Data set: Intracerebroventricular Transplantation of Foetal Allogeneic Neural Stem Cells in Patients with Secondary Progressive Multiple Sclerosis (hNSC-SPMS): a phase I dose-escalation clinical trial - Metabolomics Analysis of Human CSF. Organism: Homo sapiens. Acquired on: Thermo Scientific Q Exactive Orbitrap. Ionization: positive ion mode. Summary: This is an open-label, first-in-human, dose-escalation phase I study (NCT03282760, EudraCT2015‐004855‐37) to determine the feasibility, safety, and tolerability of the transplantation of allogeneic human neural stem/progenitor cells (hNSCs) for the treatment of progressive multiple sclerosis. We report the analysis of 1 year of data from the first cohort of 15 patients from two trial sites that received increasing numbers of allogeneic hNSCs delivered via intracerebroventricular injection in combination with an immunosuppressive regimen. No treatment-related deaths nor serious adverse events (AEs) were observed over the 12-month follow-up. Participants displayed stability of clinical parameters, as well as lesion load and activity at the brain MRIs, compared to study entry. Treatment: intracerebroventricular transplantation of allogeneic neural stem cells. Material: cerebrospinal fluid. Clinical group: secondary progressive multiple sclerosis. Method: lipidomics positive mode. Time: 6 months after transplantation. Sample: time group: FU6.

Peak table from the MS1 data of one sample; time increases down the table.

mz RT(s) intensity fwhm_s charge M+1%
415.087 97 1.6e5 14 - -
433.063 97 1.5e5 9 - -
265.018 97 1.4e5 12 - -
397.293 97 1.3e5 13 - -
436.166 97 1.1e5 16 - -
269.977 97 9.6e4 8 - -
326.965 97 7.6e4 10 - -
195.123 97 7.3e4 122 - -
245.226 97 7.1e4 9 - -
203.076 97 6.3e4 44 - -
254.128 97 5.7e4 13 - -
632.190 97 4.6e4 7 - -
449.079 98 2.5e5 6 1 46
373.294 98 2.5e5 13 - -
413.073 98 2.5e5 4 - -
361.007 98 2.1e5 7 - -
435.054 98 1.9e5 6 - -
298.274 98 1.5e5 10 - -
238.078 98 1.5e5 4 - -
426.110 98 1.4e5 5 - -
466.104 98 1.4e5 4 - -
473.081 98 1.3e5 6 - -
382.044 98 1.3e5 11 - -
471.060 98 1.2e5 6 - -
533.138 98 1.1e5 5 - -
441.083 98 8.7e4 5 - -
320.256 98 8.3e4 7 - -
489.058 98 7.5e4 7 - -
185.086 98 6.7e4 93 - -
419.085 98 6.3e4 6 - -
296.937 98 6.0e4 23 - -
171.149 98 5.0e4 89 - -
263.134 98 5.0e4 63 - -
200.997 98 3.3e4 62 - -
390.321 99 1.6e5 9 - -
589.327 99 1.5e5 5 - -
199.999 99 1.3e5 184 - -
431.348 99 1.0e5 13 - -
441.225 99 5.7e4 11 - -
158.049 99 5.2e4 18 - -
332.331 99 4.6e4 12 - -
186.995 99 4.5e4 10 - -
612.166 99 4.1e4 12 - -
322.990 100 3.7e4 7 - -
361.102 102 4.0e4 10 - -
387.310 103 1.9e5 5 - -
595.136 103 1.4e5 6 - -
613.146 103 8.6e4 6 - -
338.341 103 7.5e4 9 - -
395.225 103 6.6e4 11 - -
344.985 103 5.1e4 16 - -
279.148 103 3.8e4 5 - -
203.088 103 3.7e4 12 - -
556.441 103 3.6e4 7 - -
222.005 103 3.5e4 5 - -
635.128 104 2.5e5 6 1 53
651.102 104 1.5e5 5 - -
542.103 104 9.7e4 7 - -
367.070 104 5.1e4 5 - -
284.295 104 5.1e4 11 - -
349.000 104 3.9e4 6 - -
168.102 104 3.5e4 79 - -
341.305 105 7.1e4 7 - -
299.257 105 6.7e4 9 - -
297.278 105 5.8e4 6 - -
505.177 105 5.0e4 12 - -
210.120 105 3.9e4 7 - -
496.340 107 2.2e5 7 - -
521.118 107 2.0e5 14 1 45
319.299 107 1.7e5 16 - -
541.124 107 7.2e4 9 - -
468.389 107 4.7e4 10 - -
241.036 107 4.3e4 7 - -
265.252 108 2.0e5 9 - -
418.125 109 2.4e5 12 - -
308.026 109 2.0e5 13 - -
253.996 109 8.7e4 11 - -
247.012 109 8.6e4 7 - -
228.232 109 6.5e4 16 - -
334.311 109 5.6e4 11 - -
536.166 110 2.4e5 5 - -
267.998 110 1.6e5 10 - -
370.906 111 2.0e5 12 - -
522.355 111 1.5e5 6 - -
370.356 111 1.1e5 6 - -
422.133 113 2.1e5 9 - -
704.212 113 1.0e5 30 - -
283.263 113 7.5e4 16 - -
265.089 114 2.3e5 13 - -
266.087 114 2.0e5 13 - -
337.329 114 2.0e5 16 - -
303.253 114 1.9e5 5 - -
385.243 114 1.6e5 9 - -
526.431 114 1.3e5 16 - -
285.044 114 1.3e5 9 - -
194.030 114 1.3e5 10 - -
269.086 114 1.1e5 7 - -
272.047 114 7.0e4 6 - -
221.084 114 6.9e4 7 - -
146.154 114 5.2e4 17 - -
284.029 115 2.7e5 10 - -
286.100 115 2.7e5 6 - -
213.061 115 2.6e5 7 - -
284.047 115 2.5e5 12 - -
230.981 115 2.4e5 11 - -
252.035 115 2.3e5 11 - -
152.024 115 2.3e5 7 - -
285.027 115 2.2e5 7 - -
171.014 115 2.1e5 9 - -
133.013 115 2.0e5 9 - -
230.998 115 1.9e5 7 - -
252.148 115 1.9e5 7 - -
177.125 115 1.7e5 7 - -
192.980 115 1.5e5 11 - -
288.079 115 1.5e5 12 - -
181.071 115 1.5e5 10 - -
153.003 115 1.5e5 9 - -
253.017 115 1.5e5 6 - -
147.062 115 1.5e5 18 - -
522.204 115 1.5e5 6 - -
170.034 115 1.5e5 9 - -
248.987 115 1.5e5 13 - -
163.060 115 1.5e5 6 - -
270.068 115 1.4e5 11 - -
374.079 115 1.4e5 9 - -
208.040 115 1.3e5 7 - -
171.031 115 1.3e5 7 - -
535.199 115 1.3e5 7 - -
324.986 115 1.2e5 18 - -
134.639 115 1.2e5 9 - -
345.102 115 1.1e5 5 - -
235.118 115 1.1e5 9 - -
268.089 115 1.1e5 6 - -
254.014 115 1.1e5 11 - -
271.066 115 1.0e5 11 - -
511.186 115 1.0e5 7 - -
248.981 115 9.5e4 13 - -
193.050 115 9.4e4 5 - -
538.197 115 8.9e4 7 - -
438.613 115 8.8e4 9 - -
153.021 115 8.8e4 7 - -
178.475 115 8.5e4 6 - -
536.220 115 7.1e4 6 - -
291.038 115 7.1e4 9 - -
173.128 115 6.2e4 38 - -
327.147 115 6.0e4 21 - -
176.985 115 6.0e4 13 - -
286.009 116 9.0e4 11 - -
143.055 116 8.6e4 74 - -
482.404 116 8.0e4 11 - -
374.302 118 2.4e5 11 - -
745.218 118 2.2e5 7 1 69
433.084 118 1.7e5 9 - -
725.121 118 1.5e5 5 1 38
335.294 118 1.3e5 10 - -
438.379 118 9.5e4 15 - -
969.212 118 8.5e4 7 - -
342.998 118 5.6e4 11 - -
547.118 119 2.6e5 6 - -
344.977 119 2.3e5 4 - -
382.043 119 2.1e5 7 - -
401.075 119 2.0e5 10 - -
357.049 119 2.0e5 11 1 28
523.069 119 1.8e5 6 - -
491.125 119 1.6e5 6 - -
476.094 119 1.3e5 5 - -
433.047 119 1.1e5 10 - -
616.121 119 9.6e4 6 - -
490.108 119 9.3e4 7 - -
475.185 119 9.1e4 6 - -
357.300 119 7.3e4 10 - -
420.153 120 2.8e5 6 - -
471.060 120 1.2e5 6 - -
302.245 120 7.9e4 5 - -
596.136 120 6.8e4 11 - -
269.247 120 5.3e4 15 - -
263.237 121 2.3e5 9 - -
589.327 121 1.8e5 7 - -
361.007 121 6.9e4 9 - -
644.206 122 2.0e5 5 - -
392.107 122 1.0e5 10 - -
266.990 122 1.0e5 13 - -
228.159 122 5.3e4 12 - -
243.077 122 5.3e4 20 - -
563.090 125 1.3e5 11 - -
263.134 125 4.6e4 9 - -
387.310 126 2.1e5 7 - -
341.305 127 1.0e5 10 - -
452.394 127 7.2e4 16 - -
158.012 127 5.0e4 17 - -
297.278 127 4.2e4 6 - -
412.389 129 2.3e5 9 - -
449.336 129 2.1e5 7 - -
778.210 129 2.1e5 7 - -
819.236 129 2.1e5 6 1 56
780.209 129 1.4e5 7 - -
319.299 129 1.3e5 9 - -
148.065 129 4.7e4 9 - -
281.043 130 2.6e5 7 - -
226.064 130 1.7e5 11 - -
478.388 130 1.4e5 10 - -
269.977 130 1.3e5 7 - -
612.216 130 1.3e5 9 - -
339.038 130 1.1e5 18 - -
329.035 130 1.1e5 6 - -
619.140 130 1.1e5 6 - -
283.054 130 1.1e5 9 - -
327.057 130 9.7e4 7 - -
325.022 130 8.5e4 12 - -
611.240 130 7.6e4 7 - -
253.016 130 7.0e4 9 - -
250.966 130 6.8e4 11 - -
286.989 130 6.4e4 13 - -
536.165 131 2.6e5 10 - -
165.051 131 2.4e5 70 - -
507.065 131 2.0e5 9 - -
308.026 131 1.6e5 6 - -
210.991 131 1.4e5 6 - -
342.054 131 1.4e5 12 - -
226.046 131 1.3e5 7 - -
268.996 131 1.2e5 13 - -
563.165 131 9.3e4 11 - -
221.084 131 8.3e4 23 - -
283.039 131 6.6e4 10 - -
286.009 131 5.8e4 6 - -
285.125 131 4.5e4 9 - -
149.062 131 4.3e4 10 - -
376.317 132 2.8e5 9 - -
475.002 132 2.5e5 7 - -
563.075 132 2.5e5 5 - -
476.003 132 1.4e5 9 - -
304.261 132 1.3e5 10 - -
585.150 132 1.3e5 5 - -
610.238 132 9.2e4 16 - -
247.242 132 8.9e4 9 - -
435.256 132 7.5e4 6 - -
167.048 133 5.3e4 15 - -
244.103 133 4.4e4 12 - -
695.138 135 5.8e4 9 - -
644.188 136 1.6e5 7 - -
354.284 136 1.1e5 48 - -
326.965 136 1.0e5 6 - -
181.071 137 2.0e5 5 - -
360.323 137 1.9e5 5 - -
239.076 137 1.8e5 6 - -
515.102 137 1.8e5 4 - -
228.196 137 1.6e5 12 - -
522.204 137 1.6e5 5 - -
545.080 137 1.6e5 7 - -
709.145 137 1.4e5 9 1 73
311.098 137 1.2e5 5 - -
163.060 137 1.1e5 7 - -
526.095 137 9.8e4 12 - -
489.055 137 8.2e4 15 - -
450.114 138 1.3e5 9 - -
522.117 138 5.4e4 9 - -
947.235 140 2.0e5 5 - -
567.117 140 1.5e5 10 - -
627.161 140 1.1e5 7 - -
589.099 140 1.0e5 9 - -
210.106 140 4.8e4 17 - -
547.118 141 2.5e5 6 1 45
360.027 141 2.5e5 11 - -
326.964 141 2.4e5 11 - -
683.235 141 2.0e5 5 1 58
695.094 141 1.9e5 9 1 65
342.017 141 1.7e5 6 - -
382.044 141 1.7e5 10 1 33
361.025 141 1.7e5 9 - -
523.068 141 1.6e5 9 - -
415.341 141 1.5e5 6 - -
344.976 141 1.5e5 11 - -
475.185 141 1.3e5 6 - -
433.083 141 1.3e5 12 - -
433.047 141 1.2e5 9 - -
491.125 141 1.1e5 9 - -
419.085 141 1.0e5 9 - -
433.066 141 9.4e4 10 - -
586.151 141 8.8e4 19 - -
655.103 141 8.8e4 6 - -
476.187 141 7.0e4 5 - -
283.263 141 5.4e4 19 - -
328.962 141 5.1e4 5 - -
598.114 141 4.7e4 17 - -
399.346 141 3.7e4 29 - -
173.128 142 5.5e4 88 - -
329.035 142 4.9e4 9 - -
210.991 142 3.9e4 9 - -
781.188 143 2.4e5 6 - -
782.189 143 2.1e5 6 - -
334.310 143 1.2e5 10 - -
698.273 143 1.0e5 9 - -
685.256 143 7.6e4 9 - -
167.048 143 4.6e4 19 - -
381.297 147 1.1e5 6 - -
719.208 147 5.6e4 5 - -
596.223 150 1.9e5 6 1 62
597.114 150 1.1e5 35 - -
619.097 150 6.0e4 6 - -
655.167 150 5.1e4 6 - -
239.076 150 5.0e4 5 - -
562.128 150 4.4e4 10 - -
412.094 150 3.6e4 27 - -
491.034 151 1.5e5 6 - -
447.346 151 1.4e5 9 - -
507.156 151 1.2e5 9 - -
589.121 151 1.1e5 6 - -
319.299 151 9.4e4 8 - -
580.196 151 7.0e4 5 1 54
506.106 151 6.9e4 10 - -
358.308 151 5.6e4 5 - -
563.164 151 5.5e4 11 - -
526.432 151 2.8e4 142 - -
850.250 152 2.5e5 4 1 68
673.196 152 1.9e5 5 - -
429.240 152 1.7e5 10 1 29
891.277 152 1.5e5 5 1 82
507.066 152 1.4e5 6 1 39
651.102 152 1.3e5 5 - -
579.196 152 1.1e5 6 - -
436.342 152 1.1e5 9 - -
695.137 152 8.4e4 9 - -
840.155 152 8.2e4 8 1 66
492.404 152 6.9e4 10 - -
251.128 152 6.6e4 19 - -
700.251 152 5.8e4 5 - -
464.373 152 4.5e4 10 - -
190.050 152 3.6e4 6 - -
187.144 152 3.5e4 63 - -
273.167 152 3.0e4 48 - -
344.985 152 2.8e4 37 - -
730.244 153 2.6e5 8 - -
731.245 153 2.0e5 8 - -
732.243 153 1.7e5 6 - -
651.144 153 1.4e5 6 1 50
772.290 153 1.0e5 6 1 66
261.148 153 8.8e4 9 - -
454.293 153 4.5e4 6 - -
695.096 155 7.7e4 6 - -
259.190 155 6.6e4 9 - -
913.197 155 4.1e4 5 - -
521.118 156 8.2e4 14 1 42
852.226 156 7.6e4 5 1 72
893.255 156 5.8e4 8 1 62
508.190 157 5.0e4 10 - -
438.379 157 3.1e4 130 - -
185.129 157 2.2e4 70 - -
632.192 158 1.5e5 26 1 35
247.004 158 8.4e4 53 - -
312.326 158 5.8e4 9 - -
729.187 158 5.4e4 5 - -
329.007 158 4.7e4 31 - -
669.154 160 1.5e5 8 1 59
321.315 160 1.4e5 8 - -
647.165 160 9.8e4 6 - -
396.395 160 4.6e4 8 - -
596.157 160 4.5e4 8 - -
136.734 160 3.3e4 5 - -
419.316 161 1.4e5 12 1 34
741.195 161 7.0e4 8 1 67
262.982 161 5.4e4 58 - -
368.425 161 5.0e4 9 - -
728.142 161 2.1e4 6 - -
389.015 161 2.0e4 35 - -
297.243 161 2.0e4 25 - -
210.106 161 1.9e4 33 - -
392.109 161 1.9e4 14 - -
781.189 162 2.1e5 6 1 72
780.190 162 1.2e5 9 - -
797.161 162 6.0e4 5 - -
441.297 162 3.1e4 6 - -
477.368 162 2.1e4 6 - -
277.176 162 1.7e4 13 - -
433.331 165 3.8e4 13 - -
614.164 165 3.5e4 21 - -
366.373 166 1.0e5 12 1 25
803.206 166 6.7e4 10 1 65
745.153 166 6.2e4 12 - -
746.152 166 5.1e4 12 - -
747.152 166 4.3e4 12 - -
767.135 166 4.1e4 10 1 66
404.993 166 2.2e4 16 - -
169.134 166 1.8e4 23 - -
711.493 168 3.9e4 7 - -
583.207 168 2.3e4 8 - -
230.175 168 1.5e4 7 - -
850.251 169 2.7e5 5 1 78
757.256 169 2.0e5 5 1 64
406.138 169 1.8e4 20 - -
912.197 170 5.8e4 10 - -
913.198 170 5.5e4 8 1 76
953.224 170 5.0e4 8 1 93
469.329 170 3.5e4 9 - -
340.358 170 2.7e4 9 - -
257.168 170 1.9e4 18 - -
341.001 170 1.9e4 25 - -
156.102 170 1.5e4 13 - -
447.347 171 1.6e5 10 1 34
505.400 171 4.5e4 10 - -
425.363 173 2.4e4 8 - -
